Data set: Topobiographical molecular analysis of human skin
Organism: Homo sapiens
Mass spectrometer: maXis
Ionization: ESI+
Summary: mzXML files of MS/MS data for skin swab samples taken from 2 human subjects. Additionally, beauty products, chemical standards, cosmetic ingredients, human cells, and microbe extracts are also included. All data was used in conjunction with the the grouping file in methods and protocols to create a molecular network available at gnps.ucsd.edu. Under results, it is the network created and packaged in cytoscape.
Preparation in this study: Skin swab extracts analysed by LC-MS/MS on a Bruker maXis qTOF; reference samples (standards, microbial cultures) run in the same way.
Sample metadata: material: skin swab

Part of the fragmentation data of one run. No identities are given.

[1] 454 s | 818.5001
703.4958 6
716.5526 2
717.5503 5
718.5519 2
721.5074 100
722.5096 55
723.5138 10
724.5159 3
735.3919 4
801.4687 3

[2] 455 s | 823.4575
133.0882 8
177.1188 9
195.0595 8
287.1383 10
309.2746 9
327.1382 8
441.2224 10
703.4951 100
704.4976 42
705.4952 16
706.5019 8
721.5071 25
722.5114 72
723.5109 58
724.5142 14
735.4070 8
743.5500 13
744.5527 8

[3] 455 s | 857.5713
133.0859 7
141.1635 4
207.0590 5
283.2578 4
284.9837 4
310.2770 4
441.2253 13
459.2789 4
516.3157 4
551.7567 4
760.5772 99
761.5831 35
762.5825 11
765.5334 100
766.5358 18
853.6034 4
853.9999 4
854.6243 4

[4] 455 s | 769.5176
115.0775 6
133.0883 16
166.0983 6
171.1453 8
178.1151 7
216.1335 6
368.2017 6
373.2585 8
469.4108 7
476.7924 7
638.2601 6
672.5250 83
673.5287 41
674.5436 15
675.5563 7
677.4776 100
678.4808 16
736.5154 6

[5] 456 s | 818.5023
259.9541 3
303.1914 4
339.2831 7
340.3043 3
365.1411 3
383.3122 4
419.2459 6
421.2310 5
611.2191 3
703.4954 6
717.5533 11
718.5606 5
721.5057 100
722.5090 41
723.5139 16
724.5103 4
815.5646 6
816.5504 3

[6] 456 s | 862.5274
109.0650 3
164.0931 3
229.1383 3
323.2948 3
383.3134 4
389.0946 3
441.2240 4
491.2923 4
761.5804 12
762.5779 5
765.5311 100
766.5355 33
767.5353 13
768.5450 6
833.7347 3
859.4532 4
859.5729 4
860.4351 4

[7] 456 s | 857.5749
133.0845 11
227.1403 11
227.2033 8
309.2769 9
328.1927 8
383.3033 10
441.2245 45
442.2292 19
513.3569 12
719.5005 8
757.5226 14
760.5795 100
761.5755 41
762.5844 12
765.5299 78
766.5295 13
854.4731 8
854.6165 11

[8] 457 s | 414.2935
106.0342 6
107.0703 31
132.0719 6
141.1660 6
157.1219 7
187.0271 22
190.1238 6
195.0624 6
195.0846 6
295.1928 7
310.1626 6
317.3063 100
318.3094 17
334.3383 10
381.3103 6
397.2535 8
399.3199 9
412.3705 6

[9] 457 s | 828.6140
115.1141 9
117.0918 8
173.1544 23
231.1957 21
232.1975 8
309.2793 57
310.2854 22
311.2852 10
334.3304 11
339.2894 14
347.2711 8
405.3135 7
414.2894 12
441.2259 10
443.2464 7
453.3125 7
811.5745 9
828.6036 100

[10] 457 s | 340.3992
115.0755 27
125.1329 43
129.0912 33
135.1148 27
163.0767 97
178.1715 36
199.1684 31
204.9333 28
215.1906 35
237.2196 49
257.2511 36
260.2556 28
303.2331 29
303.3094 29
305.2861 33
332.2229 29
337.0983 28
338.1076 100

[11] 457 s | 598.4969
113.0942 6
151.1147 6
184.1083 6
221.1376 6
239.2408 10
299.2961 10
323.1519 7
331.2263 6
344.3271 9
365.3045 6
371.2260 12
383.3123 6
458.3679 6
465.3494 7
581.4620 68
582.4613 17
596.3926 8
598.4888 100

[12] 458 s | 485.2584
105.0701 2
125.0973 3
125.1329 3
142.9384 9
213.1176 3
313.2807 9
326.1646 3
337.2844 3
339.2880 6
386.2879 3
441.2240 26
442.2269 18
443.2231 8
469.3540 3
482.3644 15
483.3480 4
483.3763 6
485.2514 100

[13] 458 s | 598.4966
133.0863 8
143.1144 4
177.1103 15
203.1357 4
208.1390 5
221.1360 10
243.1466 4
265.1656 4
299.2933 8
300.2990 6
343.3179 7
360.9817 5
371.2290 8
581.4627 54
582.4656 23
583.4652 6
593.4152 5
598.4880 100

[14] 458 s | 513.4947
95.0849 12
109.0992 9
123.1195 8
183.1035 8
207.1004 8
239.2364 100
240.2417 25
257.2467 61
258.2509 14
275.2587 25
276.2622 16
283.1777 8
347.2185 24
354.2530 10
435.2070 13
455.3117 8
510.3437 27
511.3448 29

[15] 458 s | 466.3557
219.1694 5
239.1485 7
294.1826 5
309.1471 5
309.2485 5
339.2877 36
381.3607 5
383.3117 17
384.3123 14
402.3432 5
405.2717 6
419.2408 12
420.2412 6
427.2014 6
427.2399 5
446.3705 5
463.2963 5
466.3498 100

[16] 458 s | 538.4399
133.0825 7
135.0843 8
141.1113 9
177.0581 7
177.1104 11
179.1063 7
229.9114 6
283.1744 8
283.2625 100
284.2668 26
337.2755 7
395.0785 7
397.2708 6
441.2160 12
457.3512 7
521.4033 31
522.4055 14
535.3517 15

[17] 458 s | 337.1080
113.1323 5
129.0890 4
149.1321 4
166.1138 5
235.1440 5
257.2048 5
257.2480 7
276.2584 4
285.2256 4
294.2372 5
295.1928 13
303.2988 4
313.2031 13
331.2171 5
332.2246 4
335.2484 7
335.2981 4
337.1040 100

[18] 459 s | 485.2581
111.1240 3
122.0366 3
124.0788 3
196.1219 3
231.1237 5
313.2704 6
327.1746 3
339.2882 7
343.2709 3
388.2076 5
441.2260 11
442.2259 5
444.2324 4
449.3274 3
478.8704 3
482.3651 23
483.3662 5
485.2518 100

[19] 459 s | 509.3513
133.0855 32
139.1119 18
147.1145 28
177.1123 16
209.1558 11
239.2379 28
257.2271 14
283.1758 23
353.2472 14
354.2516 35
371.2566 12
455.3085 12
473.3636 12
493.4116 58
494.4120 26
507.3363 18
507.3679 11
509.3454 100

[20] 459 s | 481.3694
137.0695 5
142.9409 7
157.1294 5
162.0773 4
193.0956 8
231.1401 5
251.0376 4
293.3105 5
305.1612 4
317.2289 4
329.2403 5
378.2924 6
395.1341 4
441.2271 21
445.3379 7
479.2982 5
479.3552 13
481.3641 100

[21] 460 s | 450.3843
121.1027 6
122.0607 6
133.0869 8
141.1354 5
185.0916 5
195.0959 6
197.1367 7
235.1136 5
255.2065 6
277.2242 6
283.2638 100
284.2672 9
399.3303 7
416.3491 6
433.2074 11
433.3556 11
434.2159 6
447.2882 6

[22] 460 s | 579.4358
95.0812 7
124.0899 8
133.0847 8
151.1099 7
165.0522 7
225.2627 7
233.1879 7
377.2952 8
397.2393 7
441.2268 12
458.7788 7
547.6275 8
563.9096 7
570.9133 18
571.0564 8
571.4324 13
571.9357 8
579.4273 100

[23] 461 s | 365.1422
179.0505 4
243.0985 4
300.6802 4
362.9904 4
365.1375 100

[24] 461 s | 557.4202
189.0480 11
223.0658 19
223.1223 11
227.0385 13
268.0037 12
285.0095 11
311.2937 11
355.0757 11
371.1039 62
372.0948 19
373.0983 14
445.1146 14
548.9001 35
549.3957 35
549.8951 15
554.4614 14
555.4582 18
557.4153 100

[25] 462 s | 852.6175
155.0652 3
173.1526 3
175.1401 3
301.1974 3
308.6650 4
331.2073 6
513.3566 3
675.6604 3
716.8795 3
757.5286 4
775.0018 3
807.9854 5
848.6535 10
849.6469 5
850.0574 4
850.5209 5
851.0564 4
852.6106 100

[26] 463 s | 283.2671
111.1177 55
113.1323 48
114.0965 60
127.1448 52
129.0935 62
149.1345 100
151.1514 60
163.1547 50
169.0711 62
173.1514 48
177.1631 48
181.1578 40
195.1791 45
235.9129 50
247.2406 48
265.2573 45

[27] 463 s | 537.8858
102.0672 18
133.0883 20
134.0879 9
175.1112 9
177.1146 26
239.1671 9
289.2455 10
296.1946 12
313.3280 10
339.9076 10
526.8966 29
527.3895 26
527.8837 9
528.3343 11
529.3676 16
529.8640 20
535.3994 85
535.8998 100

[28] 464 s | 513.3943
133.0879 26
177.0955 28
243.1560 28
287.1986 22
313.3139 22
371.2431 25
384.2314 30
397.2722 27
421.2364 23
453.3040 22
481.3639 30
502.8801 25
504.8745 96
505.3760 100
507.3513 40
507.8483 39
510.4271 23
511.3332 51

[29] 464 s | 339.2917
116.9836 3
128.9828 3
131.0025 3
131.0844 3
185.0131 3
190.0114 3
190.9910 3
217.0407 3
219.8646 3
236.2367 3
248.0601 3
298.1343 3
318.7816 3
322.2127 3
337.1043 29
339.2886 100

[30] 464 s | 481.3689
117.0933 7
121.1027 7
132.0810 7
157.1019 7
203.1838 7
209.0119 7
209.0809 8
251.1194 8
275.2613 7
310.2282 13
311.9921 7
397.3044 11
403.0911 7
478.3679 7
479.2319 14
479.3461 20
479.4098 7
481.3641 100

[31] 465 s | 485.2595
89.0595 18
101.0938 16
105.0742 16
142.9367 20
153.0959 16
177.1111 26
188.1088 17
189.1132 17
199.1151 18
215.1333 16
243.1498 21
339.2148 20
361.2652 18
371.2374 18
405.3539 21
446.7837 17
482.3690 37
483.3740 100

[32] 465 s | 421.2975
109.0380 6
132.9943 7
133.0857 8
134.1086 8
139.0012 7
147.1187 6
173.1305 6
187.1475 7
195.1234 14
211.1155 8
215.1353 6
323.2628 8
336.1828 6
339.2843 8
361.1971 8
405.3563 13
419.3523 7
421.2944 100

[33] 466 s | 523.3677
91.0575 1
107.0851 2
125.0965 1
137.1021 1
139.1021 1
168.9962 1
173.1358 1
211.0964 1
309.2787 2
311.9695 1
485.2534 1
489.3709 1
500.3546 1
507.4249 1
521.2190 2
521.3466 2
521.3885 1
523.3603 100

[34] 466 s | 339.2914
113.1006 5
116.9858 4
131.0097 4
131.0799 4
140.9866 4
141.1236 4
165.0139 5
169.0034 4
179.0079 4
185.0430 4
189.0098 4
203.0196 6
214.1159 4
321.0719 4
335.1375 4
337.1038 47
337.2299 4
339.2880 100

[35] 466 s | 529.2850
103.0422 2
119.0846 4
126.9446 2
133.0838 2
142.9392 11
265.1408 3
287.1967 2
339.2843 3
396.7441 2
431.2816 3
450.4147 3
466.2550 2
485.2458 4
495.3590 5
509.3962 2
526.3821 2
527.3727 3
529.2781 100

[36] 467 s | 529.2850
119.0874 1
134.0741 1
134.1064 1
142.9373 3
167.0680 2
179.0452 1
199.0962 1
201.1204 1
219.1363 2
227.1801 1
283.1444 1
288.2125 2
325.2498 1
335.3012 1
409.3306 2
425.3241 4
526.3796 2
529.2776 100

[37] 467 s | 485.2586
101.0619 2
121.1181 2
142.9374 9
155.0950 2
159.1219 2
175.1521 2
177.1085 2
195.1274 5
196.1283 3
215.1278 2
344.2171 2
405.3560 4
418.3311 2
441.1745 2
482.2568 2
482.3668 7
483.3754 14
485.2518 100

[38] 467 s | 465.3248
99.0830 4
100.0789 4
119.0831 4
141.1165 4
153.0566 4
166.0891 6
177.1126 5
243.1561 4
247.8818 4
339.2139 4
362.1765 5
383.3133 100
384.3142 25
385.3168 6
407.3296 14
408.3314 6
463.2704 10
463.3428 4

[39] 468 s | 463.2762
133.0865 5
157.0845 3
177.1140 4
199.1319 2
231.1914 3
273.2299 2
313.2765 6
314.2789 3
340.7144 3
361.3273 5
363.3381 3
383.3130 100
384.3157 35
384.7071 3
385.3156 8
386.1630 2
421.3455 3
425.3219 6

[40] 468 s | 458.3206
89.0576 4
133.0870 6
135.1174 5
145.1039 5
151.0972 32
215.1766 4
309.2870 5
313.2776 8
314.2672 5
346.6520 4
361.3309 100
362.3326 34
363.3415 5
378.3552 9
380.3636 5
425.3209 4
441.3723 5
453.3210 4

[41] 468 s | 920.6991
247.9363 27
319.9341 21
321.9318 26
341.9367 21
383.3115 75
384.3131 21
433.9422 24
451.9490 19
453.9497 22
454.9331 21
463.2707 28
485.2512 20
545.9534 23
565.9634 34
677.9775 52
678.9780 19
789.9893 100
920.6888 77

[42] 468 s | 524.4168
123.1186 37
147.1152 36
186.1262 39
209.0062 34
229.1674 36
315.2837 43
329.3068 44
383.3134 46
463.2682 34
479.3897 86
480.3983 43
485.2563 61
490.3619 36
507.4227 37
521.3377 83
522.2094 51
522.3472 36
524.4128 100

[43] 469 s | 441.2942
107.0857 8
123.1150 8
124.0854 6
133.0868 28
151.0970 100
152.1017 11
177.1097 7
231.0571 8
255.2619 6
299.2905 12
313.2681 7
339.2187 6
361.3292 73
362.3348 17
363.3410 7
385.3145 7
423.3629 11
425.3800 8

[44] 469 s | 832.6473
133.0875 4
135.1004 2
159.1218 2
177.1102 3
179.1143 2
227.2021 3
265.1709 3
270.2050 2
309.1880 2
323.1448 2
405.3150 2
455.2744 2
486.2523 3
815.6102 12
816.5983 2
817.6069 2
830.6107 2
832.6351 100

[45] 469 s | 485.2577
141.0951 2
142.9406 6
171.1012 4
184.0975 2
222.1403 2
334.0499 2
336.1826 2
339.2842 2
354.1808 2
361.2640 2
395.2128 2
405.3618 2
455.8642 2
466.2678 2
466.3949 2
482.3665 5
483.3734 12
485.2520 100

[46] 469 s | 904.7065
151.0976 24
171.1428 24
173.1581 25
174.1469 28
196.0995 27
207.0333 25
221.1340 30
227.1404 27
231.1973 63
232.1958 28
347.2838 40
383.3114 100
384.3116 68
463.2637 57
464.2655 33
485.2515 95
485.3116 28
591.4794 25

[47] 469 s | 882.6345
144.9348 15
173.1562 13
233.1769 11
314.3070 11
361.2234 11
383.3154 28
419.1119 11
427.3616 20
464.2761 16
485.2527 87
485.7994 11
486.2524 34
650.4127 11
723.4149 14
878.6791 45
879.6669 15
880.6624 19
882.6223 100

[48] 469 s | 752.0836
115.0776 7
115.1120 10
117.0909 21
173.1534 29
231.2034 8
233.1747 13
365.1382 7
371.2377 9
479.2355 14
485.2500 8
543.3831 9
735.4911 8
743.0660 11
746.7542 7
748.5210 7
749.4472 9
750.5342 8
752.0731 100

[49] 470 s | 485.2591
125.0972 1
141.1187 1
142.9384 3
149.0541 1
171.0999 2
227.1270 2
228.1351 1
239.1699 1
351.3017 1
374.7580 1
379.3172 1
381.3005 1
406.4209 1
407.3874 1
481.3616 1
482.3681 4
483.3708 18
485.2518 100

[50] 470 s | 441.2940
95.0850 7
108.0913 8
127.1460 11
133.0860 15
135.1212 7
151.0975 72
165.1276 7
187.1555 13
203.1865 9
205.2025 7
241.1572 7
300.2973 10
327.2641 8
361.3297 100
362.3333 21
365.3157 7
421.3470 7
426.3674 7

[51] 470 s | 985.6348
142.9389 4
357.7741 2
378.3536 2
383.3141 5
405.2901 3
464.2689 4
483.3740 2
485.2514 100
485.3269 4
486.2565 26
487.2527 14
489.2584 2
497.3590 2
523.0688 2
523.3532 2
529.2755 3
530.2686 2

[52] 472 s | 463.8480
115.1109 10
117.0918 6
173.1542 25
175.1331 5
185.1312 7
231.1945 9
232.1981 5
243.1785 6
272.1990 5
330.2353 5
383.3139 100
384.3170 19
452.8510 12
453.3549 6
453.8489 5
455.3286 33
455.8266 17
463.8431 35

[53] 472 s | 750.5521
112.0838 3
173.1552 12
203.1616 4
231.1964 5
233.1751 3
269.7191 4
270.2231 4
289.2393 3
301.2232 4
301.7145 2
327.7649 3
729.5578 4
743.0526 4
744.0540 4
746.0392 3
746.5876 13
747.5875 7
750.5418 100

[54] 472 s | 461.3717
115.1127 29
173.1546 29
185.1348 13
214.1562 15
231.1945 31
272.2017 15
361.3292 43
362.3299 33
378.3593 27
383.3130 100
384.3186 28
452.8493 64
453.3510 28
453.8519 14
455.3278 34
455.8320 33
456.3319 27
458.3109 12

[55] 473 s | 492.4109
97.1009 11
105.0717 10
107.0849 24
121.1009 11
123.1173 10
125.0969 64
139.1090 9
143.1067 100
145.1007 10
155.1091 12
187.1512 15
189.1647 15
195.1374 9
215.1790 8
257.2247 10
379.2632 10
455.3736 24
457.3642 10

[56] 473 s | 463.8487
115.1138 31
117.0920 15
173.1529 38
214.1549 31
233.1773 15
243.1762 24
269.7249 16
272.1913 22
272.7002 17
301.2188 26
383.3129 97
384.3146 34
447.2971 16
452.8503 22
453.3506 18
455.3280 100
455.8297 27
456.3282 17

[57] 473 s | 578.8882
114.0668 7
133.0869 12
191.0955 8
221.1370 7
302.8282 8
311.2941 100
312.2982 21
395.3591 7
416.2313 7
497.2285 7
567.8892 7
567.8997 10
568.3871 24
568.8928 10
570.3735 17
576.4061 40
576.9044 36
578.8825 73

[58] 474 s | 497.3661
117.0932 8
171.1350 7
231.1973 7
233.1847 7
287.2009 7
313.2166 8
380.4565 7
381.2758 69
382.2826 43
395.2899 17
413.3020 7
423.2916 12
439.3130 29
440.3171 17
441.3190 7
479.3312 7
495.3409 15
497.3593 100

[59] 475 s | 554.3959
123.1150 11
154.1209 9
276.2021 9
311.2933 100
312.2971 30
371.0930 12
383.7755 9
403.7361 9
427.7932 10
471.3585 31
472.3682 20
515.3782 10
545.8754 37
546.3800 30
548.3569 25
548.8443 14
552.1913 10
554.3922 78

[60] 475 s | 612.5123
133.0835 12
141.1137 11
177.1118 11
221.1383 16
269.2860 7
283.1709 7
309.1898 10
313.3082 11
357.3303 7
371.2256 26
395.3750 7
402.3752 5
551.4515 6
552.4473 5
595.4765 100
596.4825 40
597.4832 15
598.4887 6

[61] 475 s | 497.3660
173.1520 11
213.1366 10
221.1607 11
233.1544 11
242.2516 9
381.2780 56
382.2867 32
395.2793 13
413.2968 14
414.3028 14
423.2837 18
439.3157 52
440.3289 33
479.3462 17
494.4080 13
495.3496 28
495.4032 11
497.3586 100

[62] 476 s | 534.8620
109.1045 13
175.0007 9
235.1410 9
250.1437 9
271.1831 10
311.2947 100
312.2973 37
313.2986 12
339.2371 9
523.8566 30
524.3667 41
524.8641 28
526.3488 24
526.8387 32
527.3528 14
532.3767 39
532.8771 50
534.8554 90

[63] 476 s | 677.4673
117.0899 7
161.1270 8
199.1600 7
321.1501 7
337.1046 13
358.2597 7
365.1353 20
368.7516 8
375.2087 8
416.3124 7
423.2780 7
488.3401 7
502.3711 7
551.3930 7
598.4957 17
638.5118 8
649.4600 8
677.4616 100

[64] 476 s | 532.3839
311.2928 64
312.2973 25
409.3289 6
435.2894 7
449.3883 7
450.3248 7
450.4184 7
451.4210 6
523.8691 25
524.8672 10
526.3408 19
529.2796 100
529.3403 7
529.3783 8
530.2833 52
530.3655 7
530.4596 8
532.3781 50

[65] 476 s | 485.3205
107.0686 5
133.0878 11
177.1123 9
179.1463 5
195.1248 19
196.1256 13
211.2426 6
265.2346 5
300.2955 6
339.2870 6
391.0896 6
405.3574 100
406.3616 29
407.3544 7
435.3559 5
482.3700 13
483.2995 7
483.3662 8

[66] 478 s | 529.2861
107.0500 3
117.0954 3
142.9388 5
145.1288 3
149.1391 3
153.0516 3
167.0632 3
186.9789 3
232.1264 4
243.1467 3
287.1798 4
297.1637 3
312.2942 4
361.2715 5
425.3283 4
450.4083 7
451.4137 4
529.2784 100

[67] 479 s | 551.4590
127.1499 10
133.0858 81
141.1658 11
177.1125 53
221.1394 31
225.2577 17
265.1656 22
269.2823 19
283.1748 10
313.3103 37
314.3140 10
327.2009 68
328.2086 18
357.3347 38
427.3379 12
463.3985 14
471.3652 10
551.4512 100

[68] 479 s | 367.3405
93.0719 9
117.0675 11
119.0852 14
125.0974 8
133.0998 10
136.1168 8
145.1019 40
147.1153 12
157.1070 10
159.1161 21
163.1522 8
179.1772 9
187.1483 15
241.1914 8
243.1002 8
247.2458 11
255.2120 11
365.1368 100

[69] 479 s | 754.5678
115.1118 8
116.1165 6
117.0909 7
133.0853 6
173.1534 29
174.1586 6
231.1964 10
233.1752 6
269.7205 6
365.1336 6
427.3043 7
429.2814 5
743.0509 6
751.4160 6
751.5709 100
752.0740 87
752.5772 55
752.7658 6

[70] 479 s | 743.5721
115.1114 45
117.0909 100
128.9558 26
173.1557 98
175.1335 52
183.1170 27
231.1956 94
233.1763 75
269.7173 40
272.1993 37
289.2413 62
298.7390 99
299.2408 31
327.7621 38
347.2783 34
385.2415 27
647.4659 48
741.5531 35

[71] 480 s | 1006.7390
133.0899 8
174.0919 5
309.2812 6
311.2946 100
312.2964 27
427.3402 18
502.3444 5
507.3014 15
529.2775 8
530.2797 5
623.3011 5
920.5895 5
930.2058 5
989.6733 6
989.7496 6
990.6919 5
1004.6750 5
1006.7267 81

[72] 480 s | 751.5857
115.0734 29
115.1132 100
117.0914 88
173.1535 85
175.1357 48
233.1781 24
298.7339 22
322.2806 22
372.3107 23
407.3035 30
715.4110 25
743.0540 30
744.0583 30
745.5272 22
746.5317 27
747.5017 39
749.4116 93
749.4994 30

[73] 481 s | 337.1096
128.1059 85
165.1665 62
165.8704 100
198.1790 77
294.2745 85
303.3058 81
335.1819 69
335.2390 73
335.2645 73

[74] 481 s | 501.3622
100.0908 10
109.0629 8
119.0851 9
127.0797 9
143.0976 8
177.1506 9
195.1212 9
214.1506 10
233.1087 11
281.2238 8
405.3546 64
406.3627 54
447.7756 10
449.1819 8
498.3691 12
499.2830 12
499.3487 8
501.3559 100
